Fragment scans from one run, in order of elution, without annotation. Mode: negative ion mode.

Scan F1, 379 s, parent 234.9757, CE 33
# m/z (Th)	Abund
53.9335	54
59.0139	999
162.0435	54
202.0788	631
203.0863	312
216.9127	65
234.9765	290

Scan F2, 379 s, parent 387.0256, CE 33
# m/z (Th)	Abund
59.0138	779
141.0169	999
156.8926	33
202.0788	304
203.0864	164
223.0198	237
305.0233	213

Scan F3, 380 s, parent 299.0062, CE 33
# m/z (Th)	Abund
59.0139	513
163.9190	38
174.9931	131
202.0788	531
203.0864	211
217.0034	999
236.9593	34

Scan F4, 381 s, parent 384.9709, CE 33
# m/z (Th)	Abund
168.9898	856
202.0791	999
203.0871	362
271.1017	137

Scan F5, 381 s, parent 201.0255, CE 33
# m/z (Th)	Abund
59.0139	999
157.0356	45
201.0254	611

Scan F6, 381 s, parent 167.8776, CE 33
# m/z (Th)	Abund
61.0410	73
79.0792	72
157.1010	82
167.8774	999

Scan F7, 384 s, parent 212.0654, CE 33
# m/z (Th)	Abund
88.0404	999
112.0514	32
130.0622	516
170.0437	48
212.0655	89

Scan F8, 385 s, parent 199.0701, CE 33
# m/z (Th)	Abund
61.9887	90
88.0404	999
180.9817	129
199.0698	286

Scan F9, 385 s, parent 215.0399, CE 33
# m/z (Th)	Abund
61.9884	999
88.0404	165
130.0623	60
173.0180	131
197.0291	38
215.0402	165

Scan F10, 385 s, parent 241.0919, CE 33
# m/z (Th)	Abund
88.0404	999
112.0517	35
130.0622	413
197.1549	63
199.0694	81
202.0794	67
241.0919	249

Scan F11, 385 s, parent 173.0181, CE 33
# m/z (Th)	Abund
61.9884	982
154.9475	999

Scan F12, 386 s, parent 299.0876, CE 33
# m/z (Th)	Abund
88.0404	999
130.0623	597
202.0788	272
203.0864	154
257.0668	42
299.0889	153

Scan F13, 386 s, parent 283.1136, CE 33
# m/z (Th)	Abund
88.0404	999
89.0437	397
112.0517	41
130.0624	280
131.0664	218
201.0699	52
202.0788	531
203.0864	240
241.0919	43
242.0944	171
266.1066	53

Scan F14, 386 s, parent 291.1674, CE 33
# m/z (Th)	Abund
88.0404	999
130.0623	754
201.0714	56
202.0788	711
203.0867	356
291.1675	32

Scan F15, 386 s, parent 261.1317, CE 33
# m/z (Th)	Abund
88.0402	332
130.0621	239
201.0715	66
202.0788	999
203.0865	513

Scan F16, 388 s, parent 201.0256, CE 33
# m/z (Th)	Abund
59.0139	999
145.0992	43
157.0354	42
159.0150	40
201.0254	671

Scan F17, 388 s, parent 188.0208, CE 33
# m/z (Th)	Abund
88.0406	999
130.0624	493
145.9996	222
155.1990	125
188.0208	304

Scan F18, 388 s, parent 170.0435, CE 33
# m/z (Th)	Abund
59.0140	77
88.0043	49
88.0404	999
170.0442	147

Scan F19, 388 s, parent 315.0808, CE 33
# m/z (Th)	Abund
61.9883	999
116.9289	40
150.0421	276
162.0422	47
190.0378	98
201.0717	61
202.0788	902
203.0861	480
207.0635	137
270.0586	40
315.0813	56

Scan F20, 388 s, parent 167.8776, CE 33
# m/z (Th)	Abund
167.8775	999
168.0312	72

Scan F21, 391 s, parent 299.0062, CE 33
# m/z (Th)	Abund
59.0139	387
174.9932	113
201.0709	119
202.0788	999
203.0865	542
217.0033	810
293.3536	31

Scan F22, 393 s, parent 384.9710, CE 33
# m/z (Th)	Abund
55.8912	84
168.9893	418
186.9693	72
202.0788	999
203.0864	510
256.1264	81

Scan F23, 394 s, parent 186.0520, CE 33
# m/z (Th)	Abund
131.0682	312
142.0630	999
186.0522	571

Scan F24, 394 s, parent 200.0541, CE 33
# m/z (Th)	Abund
74.0248	373
118.0510	999
200.0552	106

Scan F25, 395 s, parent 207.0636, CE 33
# m/z (Th)	Abund
150.0422	999
190.0361	103
202.0788	377
203.0863	129
207.0650	94

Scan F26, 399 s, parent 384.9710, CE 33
# m/z (Th)	Abund
87.0866	150
107.9969	143
168.9902	999
202.0789	627
203.0853	256
323.7531	146

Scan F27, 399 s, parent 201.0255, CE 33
# m/z (Th)	Abund
59.0139	999
157.0360	31
159.0159	49
201.0254	602

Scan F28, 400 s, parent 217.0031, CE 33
# m/z (Th)	Abund
59.0139	999
174.9925	305
217.0030	934

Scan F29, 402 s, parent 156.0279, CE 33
# m/z (Th)	Abund
59.0138	87
74.0247	999
156.0280	98

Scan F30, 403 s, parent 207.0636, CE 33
# m/z (Th)	Abund
61.8038	59
150.0421	999
202.0782	104
207.0650	144

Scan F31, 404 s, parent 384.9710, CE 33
# m/z (Th)	Abund
71.1143	137
77.2135	127
94.6214	135
114.6490	143
168.9895	999

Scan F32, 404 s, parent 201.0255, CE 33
# m/z (Th)	Abund
59.0139	999
157.0349	42
159.0157	37
201.0255	565

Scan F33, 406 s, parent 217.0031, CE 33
# m/z (Th)	Abund
59.0139	999
132.9820	30
174.9925	310
217.0031	902

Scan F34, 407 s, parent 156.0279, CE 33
# m/z (Th)	Abund
59.0139	117
74.0248	999
156.0294	49

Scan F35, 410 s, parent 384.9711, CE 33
# m/z (Th)	Abund
57.4882	115
60.3866	118
64.7270	127
69.2924	115
70.2828	123
77.1461	120
77.5620	162
168.9894	999
193.6195	137
202.0783	265

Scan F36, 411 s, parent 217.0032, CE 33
# m/z (Th)	Abund
59.0139	999
174.9926	315
217.0032	925

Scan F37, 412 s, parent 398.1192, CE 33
# m/z (Th)	Abund
59.0139	898
61.9885	33
78.9591	30
141.0171	999
242.0810	48

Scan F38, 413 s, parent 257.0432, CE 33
# m/z (Th)	Abund
59.0139	999
202.0788	637
203.0864	484
257.0444	249

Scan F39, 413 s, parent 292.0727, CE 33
# m/z (Th)	Abund
78.9594	236
117.8418	67
168.0432	99
201.0730	82
202.0788	999
203.0871	479
242.0803	803
292.0684	127

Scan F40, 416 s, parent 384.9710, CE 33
# m/z (Th)	Abund
168.9896	457
201.0716	79
202.0788	999
203.0866	491
221.0048	115
226.0044	95
242.2443	59
243.0310	119

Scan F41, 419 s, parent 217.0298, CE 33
# m/z (Th)	Abund
59.0138	999
74.0248	44
173.0924	34
174.9923	289
202.0788	198
203.0868	77
217.0289	61

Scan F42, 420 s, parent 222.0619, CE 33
# m/z (Th)	Abund
179.0564	53
201.0706	72
202.0788	999
203.0864	559

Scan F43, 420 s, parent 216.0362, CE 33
# m/z (Th)	Abund
59.0141	91
198.0891	72
201.0709	85
202.0544	36
202.0788	999
203.0864	531
216.0366	73

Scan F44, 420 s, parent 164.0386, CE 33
# m/z (Th)	Abund
62.9912	952
78.9593	843
100.0407	661
164.0384	999

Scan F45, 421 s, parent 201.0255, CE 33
# m/z (Th)	Abund
59.0138	999
157.0359	39
159.0148	39
183.0257	59
201.0253	587

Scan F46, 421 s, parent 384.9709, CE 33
# m/z (Th)	Abund
65.0452	32
139.0016	68
168.9894	171
201.0710	62
202.0788	999
203.0867	448
221.0042	49
243.0306	34
303.0078	55

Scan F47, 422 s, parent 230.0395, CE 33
# m/z (Th)	Abund
61.9883	999
127.0516	38
145.0617	252
201.0713	68
202.0788	715
203.0870	375
230.0395	310

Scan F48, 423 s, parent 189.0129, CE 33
# m/z (Th)	Abund
61.9884	999
74.0247	37
104.0355	118
118.9396	35
141.8314	40
189.0129	180

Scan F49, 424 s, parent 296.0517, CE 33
# m/z (Th)	Abund
78.9591	366
140.0119	261
152.9962	68
202.0788	192
203.0861	93
214.0487	999
296.0514	82

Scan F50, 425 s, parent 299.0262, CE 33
# m/z (Th)	Abund
59.0139	32
61.9884	313
78.9591	424
140.0119	316
152.9961	92
202.0788	244
203.0868	122
214.0486	999
217.0035	94
299.0263	476

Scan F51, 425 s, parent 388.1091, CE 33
# m/z (Th)	Abund
61.9883	999
202.0788	185
203.0867	97

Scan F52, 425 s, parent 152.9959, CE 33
# m/z (Th)	Abund
78.9590	483
152.9957	999

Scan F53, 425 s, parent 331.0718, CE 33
# m/z (Th)	Abund
57.9758	378
128.0358	61
143.0464	51
201.0710	79
202.0788	999
203.0868	492
272.0891	192
331.0721	109

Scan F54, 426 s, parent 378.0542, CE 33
# m/z (Th)	Abund
78.9590	177
140.0120	107
201.0713	91
202.0788	999
202.1027	40
203.0861	566
214.0486	544
296.0519	217

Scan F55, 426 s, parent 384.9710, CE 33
# m/z (Th)	Abund
168.9893	203
201.0719	46
202.0788	999
203.0865	545

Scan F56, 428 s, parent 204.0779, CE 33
# m/z (Th)	Abund
174.0441	71
201.0710	96
202.0788	999
204.0785	340

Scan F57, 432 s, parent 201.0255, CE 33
# m/z (Th)	Abund
59.0138	999
157.0350	49
159.0153	37
201.0253	560

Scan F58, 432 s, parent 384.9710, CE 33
# m/z (Th)	Abund
139.9758	87
168.9898	544
202.0788	999
203.0875	499

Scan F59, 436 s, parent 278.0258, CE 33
# m/z (Th)	Abund
61.9886	35
71.0139	54
135.0511	34
152.0324	36
196.0224	266
201.0715	53
202.0788	999
203.0865	454
278.0249	166

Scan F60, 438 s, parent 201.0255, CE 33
# m/z (Th)	Abund
59.0139	999
157.0360	41
159.0151	36
201.0256	611

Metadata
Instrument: Thermo Orbitrap Exploris 120
This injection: run type: pooled QC; material: Colon; chromatography: HILIC; ACQUITY UPLC BEH Amide (150 x 2.1 mm, 1.7 μm)
Study: The colon tissues from TIGARf/f mice,DSS-induced TIGARf/f mice,TIGARf/fVil1-Cre mice and DSS-induced TIGARf/fVil1-Cre mice
Accession: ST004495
